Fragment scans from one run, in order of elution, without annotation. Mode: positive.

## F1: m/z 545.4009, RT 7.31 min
ms2:
  127.1513: 10
  135.1190: 15
  165.0944: 11
  375.1547: 10
  483.2303: 13
  483.2716: 10
  483.3554: 68
  484.3688: 23
  543.3530: 12
  545.3998: 999

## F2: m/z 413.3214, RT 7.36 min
ms2:
  103.0392: 457
  114.0632: 84
  115.0607: 49
  160.0985: 49
  195.0752: 47
  213.1711: 47
  225.1626: 48
  339.2132: 78
  345.2446: 60
  413.3212: 999

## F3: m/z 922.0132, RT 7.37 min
ms2:
  184.0780: 61
  206.0629: 43
  301.1348: 131
  324.9994: 44
  331.0978: 42
  782.5535: 44
  808.6525: 48
  840.6471: 58
  922.0165: 999

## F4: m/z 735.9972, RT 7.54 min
ms2:
  133.0866: 193
  166.0900: 65
  177.1116: 91
  184.0717: 999
  185.0773: 68
  188.1032: 101
  254.1368: 54
  301.2066: 72
  377.2148: 90
  734.4946: 55

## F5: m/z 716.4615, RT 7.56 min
ms2:
  133.0857: 78
  177.1094: 47
  184.0720: 58
  210.1161: 41
  377.2062: 32
  421.2356: 27
  577.5150: 25
  650.4229: 123
  650.9317: 65
  716.4584: 999

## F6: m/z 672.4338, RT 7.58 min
ms2:
  133.0845: 8
  144.0753: 8
  166.0906: 11
  177.1118: 8
  188.1045: 7
  210.1173: 7
  377.2137: 7
  606.3953: 6
  670.4550: 5
  672.4336: 999

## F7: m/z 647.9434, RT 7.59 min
ms2:
  133.0852: 999
  144.0765: 887
  166.0903: 695
  177.1112: 691
  188.1029: 716
  210.1168: 285
  221.1375: 301
  333.1865: 307
  377.2153: 454
  647.9448: 347

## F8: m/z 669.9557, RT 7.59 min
ms2:
  133.0855: 999
  144.0788: 754
  166.0894: 757
  177.1119: 998
  188.1020: 699
  221.1356: 531
  377.2183: 443
  606.3479: 477
  606.3906: 736
  628.4155: 443

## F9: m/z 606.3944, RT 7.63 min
ms2:
  133.0841: 6
  144.0758: 6
  166.0901: 7
  177.1120: 6
  606.3947: 999

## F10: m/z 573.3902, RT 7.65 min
ms2:
  133.0855: 361
  144.0757: 132
  166.0884: 122
  177.1112: 310
  333.1884: 217
  377.2141: 287
  421.2382: 139
  540.3547: 999
  540.8569: 547
  541.3550: 181

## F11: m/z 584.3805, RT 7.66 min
ms2:
  133.0864: 12
  144.0749: 7
  166.0884: 6
  177.1127: 11
  188.1010: 5
  518.3400: 29
  518.8401: 14
  540.3561: 6
  584.3813: 999

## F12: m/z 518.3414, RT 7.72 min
ms2:
  133.0843: 19
  144.0731: 7
  166.0903: 7
  177.1133: 8
  221.1271: 6
  333.1871: 7
  518.3411: 999

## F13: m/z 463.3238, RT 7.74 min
ms2:
  133.0859: 999
  177.1104: 583
  221.1394: 203
  283.1770: 164
  289.1606: 224
  333.1885: 611
  377.2129: 717
  419.2262: 173
  421.2426: 303
  437.2358: 199

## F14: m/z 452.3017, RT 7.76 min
ms2:
  133.0854: 30
  166.1142: 6
  177.1136: 20
  333.1824: 7
  437.2417: 10
  449.2920: 10
  449.8075: 9
  450.2971: 12
  450.4168: 6
  452.3024: 999

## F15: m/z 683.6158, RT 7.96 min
ms2:
  216.9217: 48
  353.3016: 999
  354.3075: 272
  355.3093: 45
  617.4622: 78

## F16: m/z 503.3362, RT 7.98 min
ms2:
  133.0837: 67
  166.0943: 43
  175.0988: 39
  177.1165: 50
  239.1357: 27
  377.1868: 25
  377.2130: 35
  437.2325: 27
  501.3550: 71
  503.3363: 999

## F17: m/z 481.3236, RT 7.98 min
ms2:
  133.0856: 125
  158.9565: 34
  177.1137: 49
  216.9202: 45
  226.9539: 31
  239.1422: 48
  463.3931: 40
  479.3109: 30
  479.3578: 34
  481.3237: 999

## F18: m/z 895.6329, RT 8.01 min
ms2:
  146.9786: 10
  226.9548: 11
  264.2634: 6
  272.2628: 6
  282.2741: 7
  554.5062: 26
  555.5237: 9
  572.5159: 18
  573.5143: 7
  895.6350: 999

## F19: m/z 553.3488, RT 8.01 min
ms2:
  108.0758: 246
  133.0869: 999
  177.1129: 635
  185.0896: 244
  216.9191: 427
  485.3803: 286
  518.3467: 246
  550.6287: 269
  551.2993: 246
  553.3562: 439

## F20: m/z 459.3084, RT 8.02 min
ms2:
  176.9690: 363
  284.8470: 320
  355.2057: 325
  445.2723: 339
  456.3444: 588
  456.3693: 999
  456.4415: 344
  457.2657: 516
  457.3668: 468

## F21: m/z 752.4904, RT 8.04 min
ms2:
  133.0851: 10
  166.0910: 11
  177.1120: 10
  188.1028: 10
  749.5377: 140
  750.0099: 12
  750.3989: 7
  750.5402: 84
  752.4902: 999

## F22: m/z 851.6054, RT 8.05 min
ms2:
  146.9819: 9
  329.2374: 12
  752.9894: 12
  782.5428: 7
  793.5323: 7
  793.5776: 14
  794.5713: 10
  847.6003: 7
  849.5284: 9
  851.6046: 999

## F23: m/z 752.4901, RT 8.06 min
ms2:
  133.0844: 16
  166.0894: 10
  210.1152: 9
  686.4510: 24
  686.9512: 19
  749.5370: 219
  750.5416: 142
  752.4902: 999

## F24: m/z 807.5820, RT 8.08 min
ms2:
  146.9826: 96
  184.0726: 999
  185.0730: 45
  625.5106: 42
  807.5795: 855

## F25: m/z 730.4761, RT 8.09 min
ms2:
  133.0834: 25
  166.0941: 21
  184.0728: 135
  664.4355: 426
  664.9368: 330
  665.4390: 133
  665.9401: 58
  686.4501: 27
  686.9511: 33
  730.4767: 999

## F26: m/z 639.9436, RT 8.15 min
ms2:
  133.0859: 999
  144.0759: 799
  166.0878: 914
  177.1092: 773
  188.1022: 719
  210.1138: 469
  377.2084: 433
  576.3845: 362
  598.3911: 502
  639.9400: 481

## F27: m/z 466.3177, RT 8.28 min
ms2:
  133.0862: 13
  466.3172: 999

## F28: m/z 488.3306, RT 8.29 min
ms2:
  133.0862: 16
  485.3791: 69
  486.3346: 12
  486.3830: 54
  488.3296: 999

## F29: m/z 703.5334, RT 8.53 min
ms2:
  184.0704: 5
  226.9490: 7
  645.4910: 9
  646.4893: 6
  703.5331: 999

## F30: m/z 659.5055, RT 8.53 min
ms2:
  601.4651: 7
  659.5066: 999

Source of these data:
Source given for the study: animalia
MS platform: maXis
Preparation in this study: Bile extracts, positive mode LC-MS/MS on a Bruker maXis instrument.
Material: bile
Method: positive mode LC-MS/MS, maXis
Dataset: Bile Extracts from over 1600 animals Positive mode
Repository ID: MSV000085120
